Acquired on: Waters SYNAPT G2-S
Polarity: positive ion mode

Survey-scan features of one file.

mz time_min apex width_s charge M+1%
119.0865 8.64 1.0e3 20 - -
309.1834 8.64 1.0e3 40 - -
239.1451 8.64 8.7e2 42 - -
308.2323 8.64 7.9e2 65 - -
168.0684 8.64 7.3e2 89 - -
148.0967 8.70 1.5e3 62 - -
195.1216 8.70 1.3e3 89 - -
339.2264 8.70 1.1e3 20 - -
326.9642 8.70 1.0e3 117 - -
269.1511 8.70 9.6e2 57 - -
210.1123 8.70 9.2e2 49 - -
191.0552 8.70 8.8e2 62 - -
252.1951 8.70 8.7e2 33 - -
280.1907 8.70 7.9e2 175 - -
371.0997 8.70 7.5e2 186 - -
416.0350 8.78 1.1e3 82 - -
354.2015 8.84 1.5e3 37 1 38
457.2699 8.84 9.9e2 57 - -
168.0474 8.84 8.6e2 50 - -
417.0319 8.84 7.7e2 74 - -
399.2482 8.84 7.4e2 85 - -
750.5146 8.84 7.3e2 42 1 73
325.2090 8.92 1.0e3 57 - -
212.1640 8.92 7.4e2 166 - -
762.2137 8.98 4.6e3 179 - -
663.4492 8.98 1.8e3 85 - -
175.1325 8.98 1.2e3 45 - -
251.0445 8.98 8.0e2 85 - -
239.1493 8.98 7.6e2 82 - -
836.2326 9.06 4.6e3 159 - -
297.2161 9.06 1.5e3 249 - -
327.1994 9.06 1.3e3 242 - -
195.1572 9.06 1.1e3 57 - -
241.1176 9.06 8.5e2 57 - -
477.2958 9.06 7.9e2 122 - -
119.0895 9.06 7.3e2 42 - -
194.1174 9.12 3.6e3 105 - -
187.1440 9.12 2.8e3 105 1 16
225.1449 9.12 1.2e3 142 - -
152.1083 9.12 8.5e2 28 - -
195.1855 9.12 8.4e2 82 - -
371.0630 9.12 8.2e2 171 - -
506.2758 9.12 7.9e2 77 1 38
225.1308 9.12 7.6e2 57 - -
415.0345 9.18 2.3e3 272 - -
308.1844 9.18 2.2e3 183 - -
322.2111 9.18 9.9e2 114 - -
468.3858 9.18 9.1e2 130 - -
710.2025 9.18 8.9e2 167 - -
664.4566 9.18 8.8e2 49 - -
750.5222 9.18 7.3e2 81 - -
355.0684 9.26 4.9e3 272 - -
225.1270 9.26 8.5e2 53 - -
457.2655 9.32 7.8e2 25 - -
206.1167 9.45 1.1e3 82 - -
327.0776 9.53 7.8e2 127 - -
283.1651 9.59 1.0e3 28 - -
162.1125 9.65 9.5e3 15 1 7
837.2315 9.65 1.9e3 231 - -
252.1697 9.65 1.4e3 134 - -
132.0771 9.65 1.2e3 20 - -
103.0392 9.65 1.1e3 20 - -
307.2009 9.65 1.1e3 117 - -
721.4940 9.65 8.4e2 64 - -
176.1281 9.65 8.3e2 28 - -
351.0919 9.65 8.1e2 69 - -
173.1285 9.73 2.2e3 110 - -
357.0661 9.73 1.2e3 269 - -
457.2695 9.73 9.0e2 73 - -
178.1432 9.73 7.5e2 77 - -
236.1485 9.79 1.7e3 109 - -
763.2146 9.93 1.8e3 244 - -
138.0913 9.93 1.1e3 130 - -
239.1468 9.93 8.4e2 28 - -
413.2646 10.01 9.1e2 73 - -
192.1225 10.07 2.8e3 126 - -
503.1036 10.07 7.6e2 154 - -
146.0925 10.12 8.2e2 119 - -
282.0494 10.20 2.4e3 97 - -
209.1661 10.20 1.2e3 33 - -
722.5048 10.20 1.2e3 72 - -
800.2428 10.20 9.1e2 159 1 65
354.2832 10.40 1.2e3 390 - -
799.2442 10.48 1.2e3 89 - -
159.1136 10.48 8.2e2 105 - -
383.0576 10.48 8.0e2 49 - -
160.1329 10.54 1.4e3 24 - -
145.0974 10.60 1.8e3 85 - -
110.0711 10.60 1.4e3 45 - -
613.1783 10.60 9.7e2 110 1 33
298.0232 10.60 7.8e2 37 - -
359.1224 10.68 8.9e2 119 - -
401.2358 10.68 8.0e2 171 - -
429.0837 10.68 7.4e2 33 - -
281.0482 10.74 1.3e4 142 - -
283.0463 10.74 1.5e3 142 - -
721.5079 10.74 1.1e3 32 - -
156.0771 10.74 1.0e3 42 - -
258.1092 10.74 8.0e2 40 - -
268.2625 10.88 1.9e3 338 - -
233.9547 10.88 1.2e3 65 - -
250.1285 10.88 1.2e3 37 - -
223.0461 10.88 1.1e3 25 - -
214.1342 10.88 1.1e3 37 - -
664.4521 10.88 9.5e2 60 - -
240.2316 10.96 4.6e3 431 1 20
310.2000 10.96 3.2e3 42 - -
250.1264 10.96 1.2e3 25 - -
343.2940 10.96 1.2e3 256 - -
237.1560 10.96 9.7e2 37 - -
799.2423 10.96 9.2e2 137 - -
154.0862 10.96 8.6e2 73 - -
146.9801 10.96 8.0e2 355 - -
371.3253 10.96 8.0e2 57 - -
283.0112 10.96 7.8e2 37 - -
348.3244 10.96 7.8e2 77 - -
240.9645 11.01 2.0e3 49 - -
154.9823 11.01 1.3e3 40 - -
294.2057 11.01 1.2e3 32 - -
237.1594 11.01 1.1e3 37 - -
164.0915 11.01 8.8e2 53 - -
182.0808 11.01 8.6e2 49 - -
468.3871 11.01 8.6e2 236 - -
212.9884 11.01 7.4e2 20 - -
310.1479 11.07 1.7e3 15 - -
196.8677 11.07 1.4e3 28 - -
290.1741 11.07 9.1e2 53 - -
170.1171 11.07 8.0e2 77 - -
307.2005 11.07 7.9e2 89 - -
212.8410 11.15 1.2e3 24 - -
309.1835 11.15 7.9e2 40 - -
512.4130 11.15 7.4e2 57 - -
209.1658 11.21 1.2e3 92 - -
219.1861 11.29 7.4e2 28 - -
266.1230 11.35 2.0e3 17 - -
354.1735 11.35 8.4e2 65 - -
356.1902 11.43 1.2e3 33 - -
800.2449 11.43 7.5e2 150 - -
221.0840 11.49 9.2e2 60 - -
176.8753 11.49 7.6e2 102 - -
103.9556 11.55 2.5e3 378 - -
536.1616 11.55 1.3e3 232 - -
359.1226 11.55 1.2e3 269 - -
160.9011 11.55 7.6e2 90 - -
514.5333 11.63 9.3e2 114 - -
195.1127 11.63 7.3e2 142 - -
282.1528 11.68 7.6e2 32 - -
722.4984 11.76 7.4e2 101 - -
143.0131 11.82 9.4e2 94 - -
327.2034 11.82 8.2e2 45 - -
613.1801 11.90 1.0e3 37 - -
214.1363 11.90 9.5e2 114 - -
312.1641 12.10 1.8e3 28 - -
105.9539 12.16 1.3e3 367 - -
663.4521 12.16 1.0e3 37 - -
181.1582 12.16 7.2e2 220 - -
105.0334 12.24 7.9e2 130 - -
196.8842 12.38 8.8e2 17 - -
227.1827 12.44 1.7e3 387 - -
210.1564 12.44 1.2e3 146 - -
401.2356 12.44 8.8e2 232 - -
195.0134 12.57 9.6e2 199 - -
251.0415 12.57 8.3e2 182 - -
356.9869 12.71 7.9e2 127 - -
340.1946 12.71 7.3e2 231 - -
226.1797 12.77 9.4e3 534 - -
198.9721 12.77 2.5e3 308 - -
357.0712 12.77 8.9e2 33 - -
365.0485 12.77 8.0e2 174 - -
613.1823 12.85 8.3e2 49 - -
477.2959 12.91 7.9e2 114 - -
158.9507 12.97 1.3e3 94 - -
157.9613 13.11 1.2e3 137 - -
132.1018 13.25 9.7e2 57 - -
166.1073 13.38 2.4e3 455 - -
360.0251 13.38 1.0e3 107 - -
401.0705 13.44 4.4e3 241 - -
138.9514 13.44 3.1e3 300 - -
316.9770 13.44 9.1e2 130 - -
162.9876 13.52 3.1e3 281 - -
223.0446 13.58 1.0e3 117 - -
710.2015 13.58 7.6e2 49 - -
239.0007 13.66 3.7e3 256 - -
155.9779 13.66 2.1e3 236 - -
173.9882 13.66 1.5e3 284 - -
351.0894 13.66 8.8e2 244 - -
181.9978 13.66 7.9e2 155 - -
446.1328 13.66 7.4e2 57 - -
265.0004 13.72 1.7e3 117 - -
429.2377 13.72 1.3e3 179 - -
445.2616 13.92 7.5e2 90 - -
177.0030 14.05 3.4e3 293 - -
307.0470 14.05 1.7e3 203 - -
296.1689 14.05 1.5e3 216 - -
356.9877 14.05 1.1e3 106 - -
140.9668 14.13 2.6e3 284 - -
383.0599 14.13 2.6e3 203 - -
375.0966 14.13 1.8e3 427 - -
399.0336 14.19 2.9e3 187 - -
252.1666 14.19 1.3e3 70 - -
